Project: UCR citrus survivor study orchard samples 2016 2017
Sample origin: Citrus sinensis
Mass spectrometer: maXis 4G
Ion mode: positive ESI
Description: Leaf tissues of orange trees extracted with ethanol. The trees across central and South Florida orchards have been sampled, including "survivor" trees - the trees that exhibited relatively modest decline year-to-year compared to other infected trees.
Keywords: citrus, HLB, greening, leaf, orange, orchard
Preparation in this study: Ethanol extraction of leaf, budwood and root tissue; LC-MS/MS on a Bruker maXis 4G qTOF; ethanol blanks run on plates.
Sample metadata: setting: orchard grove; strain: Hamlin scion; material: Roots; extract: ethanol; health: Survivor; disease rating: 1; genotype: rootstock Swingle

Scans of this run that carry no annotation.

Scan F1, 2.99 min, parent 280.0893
peakList <- data.frame(mass = c(176.0848, 177.0917, 244.0802, 261.0759, 212.0340, 207.0034, 201.0638, 203.0577, 255.0884, 270.0409, 248.0438, 138.9700, 162.0655, 232.0665, 251.0564, 263.0012, 83.0497, 247.0782, 115.0592, 244.9332, 271.0864, 221.0558, 258.0963, 266.9415, 221.9834, 268.9205, 178.9453, 187.0919, 266.0059, 90.9776, 178.9931, 161.0584, 204.8748, 273.0223, 274.0883),
  y = c(1000, 687, 562, 450, 437, 400, 388, 375, 375, 375, 362, 350, 350, 350, 350, 350, 337, 337, 325, 325, 325, 313, 313, 313, 275, 275, 262, 262, 262, 250, 250, 237, 237, 237, 237))

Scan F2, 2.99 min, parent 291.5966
peakList <- data.frame(mass = c(280.0919, 237.0280, 116.9895, 251.0624, 158.0793, 219.0233, 224.1044, 157.0733, 282.0979, 272.9219, 95.0877, 141.9935, 233.0872, 236.0315, 271.0768, 110.9729, 99.0806, 121.0626, 177.0881, 171.0139, 194.0942, 251.9095, 175.0448, 222.0479, 223.0977, 257.0842, 287.1213, 97.0300, 158.9772, 165.0479, 241.0727, 260.0957, 261.0377, 263.0816, 269.0720, 177.0149),
  y = c(1000, 340, 180, 163, 160, 160, 124, 118, 118, 108, 105, 105, 105, 105, 105, 101, 98, 98, 98, 95, 95, 95, 91, 91, 91, 88, 88, 85, 85, 85, 85, 82, 78, 78, 78, 75))

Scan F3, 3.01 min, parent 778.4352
peakList <- data.frame(mass = c(778.4351, 334.1934, 351.2135, 237.1334, 762.4105, 680.1832, 171.1135, 582.3591, 733.4238, 776.2681, 169.1013, 515.0715, 239.1205, 572.0268, 734.2914, 684.5988, 750.4416, 370.1968, 386.9999, 456.2333, 107.1309, 380.0896, 267.0574, 525.1498, 577.3055, 179.0706, 415.1429, 474.9516, 775.2474, 180.8471, 690.3679, 558.6780, 579.2974, 152.0838, 267.9582, 624.7455),
  y = c(1000, 46, 46, 43, 37, 35, 34, 34, 34, 34, 33, 27, 26, 26, 26, 25, 25, 23, 23, 23, 23, 23, 22, 22, 22, 21, 21, 21, 21, 21, 21, 20, 20, 19, 19, 19))

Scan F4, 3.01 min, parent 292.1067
peakList <- data.frame(mass = c(292.1081, 280.0933, 270.1083, 280.0630, 272.0542, 121.0600, 158.9949, 197.0285, 170.0246, 251.0657, 151.0370, 178.0324, 202.9858, 219.0000, 279.9585, 286.0786, 200.9492, 205.0804, 110.9748, 195.0666, 237.0328, 248.9370, 273.9582, 162.9016, 191.0244, 222.0447, 221.0449, 248.0083, 274.9241, 281.1126, 158.0804, 265.0511, 157.0719, 216.0661, 290.0689, 138.0920),
  y = c(1000, 184, 127, 122, 119, 116, 95, 89, 86, 86, 84, 84, 81, 78, 78, 78, 76, 76, 70, 70, 70, 70, 70, 68, 68, 68, 65, 65, 62, 62, 59, 59, 57, 57, 57, 54))

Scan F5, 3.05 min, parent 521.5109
peakList <- data.frame(mass = c(207.0645, 507.4987, 175.0397, 369.1164, 229.0862, 507.9732, 233.1314, 426.8161, 140.0742, 196.0527, 498.4975, 147.0440, 344.1240, 259.1792, 289.0517, 438.6624, 205.0466, 370.1272, 391.9068, 416.1013, 429.1565, 258.9041, 342.1596, 387.1410, 253.1585, 208.0719, 307.0820, 454.8129, 499.0032, 429.2254, 498.9682, 434.0767, 193.0518, 395.2543, 507.7498, 190.0509),
  y = c(1000, 876, 314, 291, 225, 150, 141, 141, 131, 131, 131, 127, 118, 114, 111, 111, 108, 108, 108, 108, 108, 105, 105, 105, 101, 98, 98, 98, 98, 95, 95, 91, 88, 88, 88, 85))

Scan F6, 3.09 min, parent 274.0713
peakList <- data.frame(mass = c(274.0722, 259.0478, 234.9500, 257.9651, 253.0111, 243.0909, 231.0553, 202.0445, 215.0724, 227.0635, 135.0297, 153.9855, 258.0399, 225.0773, 202.0856, 249.1082, 263.0819, 269.9273, 101.0951, 162.0201, 234.0853, 135.0037, 192.9469, 224.1037, 246.0778, 207.0273, 227.0354, 229.9879, 272.1833, 107.0458, 193.0362, 209.9498, 230.9349, 244.1223, 178.1552, 232.1960),
  y = c(1000, 259, 189, 117, 56, 54, 48, 43, 41, 41, 39, 37, 35, 34, 33, 33, 33, 33, 32, 32, 32, 31, 31, 31, 31, 28, 28, 28, 28, 27, 27, 27, 27, 27, 26, 26))

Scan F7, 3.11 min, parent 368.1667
peakList <- data.frame(mass = c(368.1689, 359.1604, 350.1590, 121.0998, 350.6544, 351.1594, 133.1014, 157.1005, 205.0507, 207.0638, 366.1604, 173.0925, 316.1141, 110.0559, 220.0871, 261.1664, 342.1606, 202.0529, 266.0432, 265.1106, 319.1578, 352.6587, 192.0346, 223.0654, 159.0186, 137.0962, 187.0602, 175.0411, 341.1473, 169.1069, 222.0749, 341.0759, 251.0400, 173.1341, 235.0712, 357.0473),
  y = c(1000, 766, 459, 411, 316, 268, 215, 206, 201, 201, 196, 187, 182, 172, 167, 167, 167, 163, 163, 158, 158, 158, 153, 153, 148, 144, 144, 139, 139, 134, 134, 134, 129, 124, 124, 124))

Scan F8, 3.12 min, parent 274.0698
peakList <- data.frame(mass = c(274.0713, 234.9505, 259.0501, 177.0073, 158.9985, 225.1032, 228.0336, 180.9509, 211.9795, 252.9604, 198.9574, 259.0163, 233.9716, 234.0576, 141.0866, 231.0456, 239.9350, 259.0909, 186.0619, 199.0573, 253.9598, 259.1412, 203.0593, 219.0170, 235.9538, 258.9785, 144.0795, 234.9226, 172.0724, 198.9321, 209.2281, 257.9605, 137.0960, 166.0511, 216.9454, 253.0068),
  y = c(1000, 223, 191, 99, 90, 86, 82, 80, 80, 80, 76, 71, 63, 63, 61, 61, 61, 61, 59, 59, 59, 59, 55, 53, 53, 53, 50, 50, 48, 48, 48, 48, 46, 44, 44, 44))

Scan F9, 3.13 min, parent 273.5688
peakList <- data.frame(mass = c(234.9511, 252.9620, 259.0457, 173.0198, 202.0507, 202.0904, 260.9957, 245.0401, 157.0515, 237.0243, 207.9510, 226.0867, 238.0818, 97.0258, 105.0392, 214.9202, 122.1042, 176.0689, 172.0712, 256.1280, 257.0673, 248.9044, 248.9875, 185.0071, 242.0796, 260.9657, 229.0890, 243.0692, 224.1006, 230.0468, 177.0047, 231.0535, 220.0962, 225.0411, 207.0615, 234.9021),
  y = c(1000, 918, 527, 315, 293, 288, 196, 179, 174, 174, 168, 158, 158, 152, 152, 136, 130, 130, 125, 125, 125, 120, 109, 103, 103, 103, 98, 98, 92, 92, 82, 82, 76, 76, 71, 71))

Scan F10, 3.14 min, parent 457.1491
peakList <- data.frame(mass = c(457.1481, 232.0687, 369.1544, 455.1880, 207.0630, 203.0690, 455.1448, 250.0753, 147.0421, 337.9892, 353.3856, 368.1701, 414.8422, 152.0745, 370.1572, 121.1003, 199.0684, 378.0792, 85.0235, 231.0491, 412.8667, 308.3433, 316.0832, 433.1249, 119.0838, 137.0595, 200.9921, 217.0406, 426.1246, 152.0238, 212.1075, 180.0612, 230.0889, 261.0347, 371.0847, 302.9880),
  y = c(1000, 393, 191, 172, 90, 83, 56, 52, 48, 47, 47, 47, 46, 43, 42, 35, 35, 35, 34, 34, 34, 33, 33, 33, 32, 32, 32, 32, 32, 31, 31, 29, 29, 29, 29, 28))

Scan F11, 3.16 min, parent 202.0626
peakList <- data.frame(mass = c(179.0496, 170.0415, 191.0520, 161.0400, 187.0387, 165.0307, 148.0302, 143.0809, 169.0641, 182.9761, 155.0827, 192.0536, 172.0428, 194.9925, 176.0128, 181.0467, 159.0465, 175.0198, 145.0792, 177.9557, 130.0075, 165.1417, 202.0586),
  y = c(1000, 948, 526, 341, 326, 319, 296, 274, 237, 237, 230, 207, 200, 200, 193, 185, 170, 148, 141, 133, 126, 89, 81))

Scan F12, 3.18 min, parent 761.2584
peakList <- data.frame(mass = c(269.0794, 515.1743, 287.0914, 270.0845, 207.0667, 229.0873, 516.1613, 316.0689, 512.6966, 271.0900, 268.9623, 542.7409, 219.0694, 610.0500, 759.3224, 137.0624, 334.8667, 515.1223, 517.1805, 121.0312, 658.3044, 613.2021, 299.8408, 443.0049, 759.2809, 129.1016, 208.0636, 281.1073, 288.0908, 338.0320, 380.1821, 653.6236, 163.0758, 225.0591, 742.9341, 165.0535),
  y = c(1000, 539, 290, 222, 141, 102, 91, 58, 58, 57, 55, 55, 51, 51, 51, 50, 48, 48, 48, 46, 46, 44, 43, 41, 41, 40, 40, 40, 40, 40, 40, 40, 38, 38, 38, 37))

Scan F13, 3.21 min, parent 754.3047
peakList <- data.frame(mass = c(380.1686, 754.3002, 218.1189, 213.0926, 592.2609, 195.0806, 381.1741, 380.1139, 207.0257, 339.0754, 751.6650, 382.1825, 463.1663, 215.9319, 469.2057, 508.1463, 207.0719, 365.2033, 593.2542, 711.0975, 80.0602, 565.3080, 620.9929, 725.0251, 751.2708, 752.2061, 121.0623, 165.0643, 185.0616, 270.9124, 375.2316, 751.1949, 155.0849, 175.0948, 374.1224, 568.1898),
  y = c(1000, 537, 491, 379, 307, 248, 202, 165, 127, 118, 118, 115, 115, 112, 112, 109, 102, 102, 102, 102, 99, 99, 99, 99, 99, 99, 93, 93, 93, 93, 93, 93, 90, 90, 90, 90))

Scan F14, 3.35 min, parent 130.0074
peakList <- data.frame(mass = c(130.0084, 114.9689, 116.0077, 128.0222, 97.0090, 86.0956, 119.0149, 116.9333),
  y = c(1000, 549, 549, 510, 471, 431, 353, 333))

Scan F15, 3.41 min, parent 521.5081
peakList <- data.frame(mass = c(507.4989, 498.4895, 507.9950, 207.0636, 302.1737, 249.0549, 339.9861, 499.0675, 455.1593, 215.1031, 305.1418, 209.9380, 461.4757, 245.0882, 489.7418, 412.1180, 498.5361, 257.0963, 489.2252, 127.0379, 155.0830, 296.0699, 310.9337, 340.1304, 519.0034, 205.0506, 220.1800, 259.1010, 272.0706, 388.4770, 419.8341, 473.3621, 147.0440, 208.0373, 229.1090, 268.9647),
  y = c(1000, 523, 404, 358, 335, 248, 220, 183, 170, 165, 165, 161, 161, 156, 151, 147, 147, 138, 138, 128, 128, 128, 128, 128, 128, 124, 124, 124, 124, 124, 124, 124, 119, 119, 119, 119))

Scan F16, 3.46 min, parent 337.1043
peakList <- data.frame(mass = c(337.1037, 294.1057, 294.9148, 294.1687, 307.3382, 331.7767, 290.1935, 308.9012, 288.8862, 312.9307, 314.9341, 278.9821, 323.1985, 173.1403, 326.9204, 316.2708, 294.3223, 187.0742, 322.9058, 216.0916, 233.0642, 241.1155, 294.0345, 203.0684, 317.1092, 207.0675, 251.0801, 266.9138, 290.8970, 301.1678, 335.1119, 276.0934, 173.0018, 200.1003, 318.9165, 206.0116),
  y = c(1000, 101, 99, 66, 55, 51, 47, 47, 46, 46, 46, 44, 44, 43, 41, 40, 39, 37, 35, 33, 33, 32, 32, 30, 30, 29, 29, 29, 29, 29, 29, 26, 25, 25, 25, 23))

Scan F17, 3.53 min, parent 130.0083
peakList <- data.frame(mass = c(130.0073, 78.9990, 98.9855, 88.9764, 96.9940, 97.0100, 106.9936, 110.9728, 128.0624, 113.9512),
  y = c(1000, 584, 292, 214, 202, 202, 202, 202, 180, 135))

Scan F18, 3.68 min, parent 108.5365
peakList <- data.frame(mass = c(96.0091, 87.0046, 94.9894, 97.0282, 103.9946, 99.9500),
  y = c(1000, 453, 153, 135, 129, 106))

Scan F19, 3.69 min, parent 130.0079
peakList <- data.frame(mass = c(78.9975, 130.0091, 88.9813, 97.0097, 119.0136, 113.9628, 122.0203),
  y = c(1000, 1000, 557, 485, 340, 330, 247))

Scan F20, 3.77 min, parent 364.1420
peakList <- data.frame(mass = c(272.1004, 263.0923, 250.1040, 259.1117, 241.0984, 280.1148, 282.1247, 98.9759, 116.9862, 232.0934, 271.1156, 229.0939, 332.1202, 301.1277, 293.1045, 220.0967, 235.0955, 289.1199, 227.0992, 275.1022, 195.0172, 238.0904, 245.0931, 228.1117, 341.1331, 295.2109, 205.1029, 302.1076, 185.1364, 133.1008, 158.0134, 237.1005, 169.1000, 310.1371, 159.1208, 165.0532),
  y = c(1000, 906, 837, 541, 528, 516, 513, 503, 497, 431, 391, 378, 363, 353, 347, 303, 278, 278, 275, 275, 269, 244, 244, 234, 234, 225, 222, 213, 203, 200, 197, 197, 194, 191, 188, 175))

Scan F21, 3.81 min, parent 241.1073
peakList <- data.frame(mass = c(241.1076, 211.0602, 179.0687, 223.0989, 153.0991, 165.0589, 226.0843, 162.0690, 192.0839, 137.0602, 184.0753, 180.0729, 189.0552, 121.0624, 122.0357, 148.0526, 212.0553, 166.0511, 144.0545, 181.0805, 196.0912, 155.0838, 152.0493, 175.0369, 193.0769, 198.9795, 149.0595, 173.0101),
  y = c(1000, 302, 172, 160, 115, 111, 108, 101, 96, 93, 93, 91, 86, 74, 74, 71, 66, 64, 61, 61, 59, 54, 52, 52, 52, 49, 39, 39))

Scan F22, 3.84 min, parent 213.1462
peakList <- data.frame(mass = c(213.1446, 162.0058, 188.9692, 184.0412, 84.9625, 210.0618, 156.9642, 134.9403, 166.1014, 149.0104, 161.0380, 134.0670, 142.9808, 126.0237, 185.0285, 209.0629, 192.0537, 180.0582, 173.0190, 185.0917, 118.9749, 185.9645, 97.9895, 133.9579, 184.9687),
  y = c(1000, 162, 126, 112, 104, 104, 98, 84, 84, 78, 78, 76, 73, 70, 70, 70, 62, 59, 56, 56, 53, 50, 48, 39, 34))

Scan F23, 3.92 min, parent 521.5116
peakList <- data.frame(mass = c(507.5067, 498.4923, 274.0734, 243.0952, 512.4788, 438.1019, 361.1826, 229.0736, 483.7895, 187.0346, 362.8286, 155.9909, 461.9605, 471.1156, 187.0012, 188.9816, 281.0423, 287.0756, 326.0992, 361.6786, 422.1405, 460.9937, 261.1051, 269.0828, 392.0545, 456.1729, 161.0549, 233.0818, 501.2769, 518.9943, 501.4783, 179.1456, 205.0583, 224.0284, 325.1267, 433.9344),
  y = c(1000, 603, 292, 201, 187, 183, 164, 155, 155, 146, 146, 142, 142, 142, 137, 137, 137, 137, 137, 137, 137, 137, 132, 132, 132, 132, 128, 128, 128, 128, 123, 119, 119, 119, 119, 119))

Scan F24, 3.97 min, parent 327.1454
peakList <- data.frame(mass = c(297.1037, 325.1221, 285.1031, 253.0937, 284.0915, 155.9020, 243.1025, 296.0571, 309.0494, 239.0541, 90.9658, 284.1198, 314.1149, 285.7224, 103.0359, 155.0819, 273.9268, 274.9142, 282.0608, 156.0868, 231.0480, 133.0543, 254.0592, 316.0939, 190.0294, 271.0992, 295.1362, 302.1086, 183.0323, 203.0266, 185.1267, 256.0650, 298.9525, 115.0530, 197.0119, 242.0553),
  y = c(1000, 562, 477, 453, 422, 344, 320, 320, 312, 273, 250, 250, 242, 234, 219, 219, 203, 203, 203, 195, 195, 187, 187, 187, 180, 180, 180, 180, 172, 172, 164, 164, 164, 156, 156, 156))

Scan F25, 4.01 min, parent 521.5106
peakList <- data.frame(mass = c(498.4973, 507.4970, 507.8718, 509.9806, 518.9998, 321.9329, 519.1988, 250.1332, 372.1182, 498.9978, 281.0819, 356.2057, 464.9312, 518.5779, 464.0939, 297.0709, 508.4905, 195.0799, 389.7753, 422.9089, 518.2417, 150.9702, 183.0853, 244.1340, 363.0886, 438.0014, 489.4869, 177.0681, 386.8344, 487.1627, 507.9886, 320.2227, 95.0077, 199.0412, 346.9017, 483.7763),
  y = c(1000, 398, 265, 218, 208, 199, 199, 194, 194, 190, 166, 161, 161, 161, 156, 152, 152, 142, 142, 142, 142, 133, 133, 133, 133, 133, 133, 128, 123, 123, 123, 118, 114, 114, 114, 114))

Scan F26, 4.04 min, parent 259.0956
peakList <- data.frame(mass = c(259.0932, 229.0451, 234.9531, 227.0712, 189.0528, 205.0514, 201.0550, 252.9511, 118.0360, 83.0522, 147.0208, 243.0551, 243.1065, 187.0778, 231.1025, 235.9379, 161.0578, 226.0476, 205.0242, 244.0579, 230.9321, 180.0048, 213.0511, 153.0704, 154.0655, 214.9227, 239.9933, 159.0828, 173.0606, 187.0436, 200.9719, 253.9557, 155.0627, 204.1074, 230.0537, 133.9788),
  y = c(1000, 293, 168, 129, 98, 81, 63, 61, 51, 49, 41, 38, 38, 36, 35, 35, 34, 33, 32, 30, 29, 28, 28, 27, 27, 27, 27, 26, 26, 26, 26, 26, 25, 23, 23, 22))

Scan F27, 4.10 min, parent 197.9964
peakList <- data.frame(mass = c(174.9719, 158.0049, 84.9621, 192.9915, 193.0437, 176.0188, 193.9823, 192.9716, 152.9925, 133.9705, 123.0375, 176.9301, 79.0549, 110.0115, 156.9640, 158.9713, 122.9696, 178.9856, 124.9968, 140.9611, 176.9692),
  y = c(1000, 237, 155, 155, 151, 119, 119, 105, 100, 96, 87, 87, 78, 78, 78, 73, 64, 64, 59, 55, 50))

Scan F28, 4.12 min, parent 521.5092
peakList <- data.frame(mass = c(498.4882, 507.4974, 499.0012, 296.1274, 500.5732, 451.4669, 473.1435, 110.0683, 400.1430, 147.0458, 317.9416, 135.0742, 297.1283, 341.1107, 443.1120, 452.8619, 161.0437, 395.1435, 132.0553, 493.8239, 496.1249, 269.9167, 351.1152, 402.1179, 404.4660, 491.1924, 498.9592, 105.0325, 181.0779, 205.0859, 227.0364, 319.9298, 337.1016, 364.2805, 468.6602, 251.1457),
  y = c(1000, 688, 592, 252, 211, 174, 170, 161, 161, 156, 156, 151, 147, 147, 147, 138, 133, 133, 128, 128, 128, 124, 124, 124, 124, 124, 124, 119, 119, 119, 119, 119, 119, 119, 119, 115))

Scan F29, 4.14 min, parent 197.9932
peakList <- data.frame(mass = c(174.9740, 192.9834, 158.0036, 175.9772, 155.0782, 176.9753, 120.9512, 174.8616, 117.9533, 174.9347, 120.0215, 172.1103, 125.0018, 182.9511, 174.9045, 193.9790, 105.0358, 176.0096, 181.9737, 157.0650, 173.9881),
  y = c(1000, 426, 269, 218, 181, 176, 157, 144, 139, 139, 130, 130, 125, 125, 120, 111, 93, 88, 88, 83, 69))

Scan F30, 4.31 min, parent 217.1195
peakList <- data.frame(mass = c(217.1157, 174.9712, 195.0535, 170.0388, 99.0742, 135.0656, 129.9763, 169.0161, 193.0587, 204.0544, 167.0026, 129.1104),
  y = c(1000, 162, 162, 150, 146, 137, 125, 108, 108, 104, 79, 62))
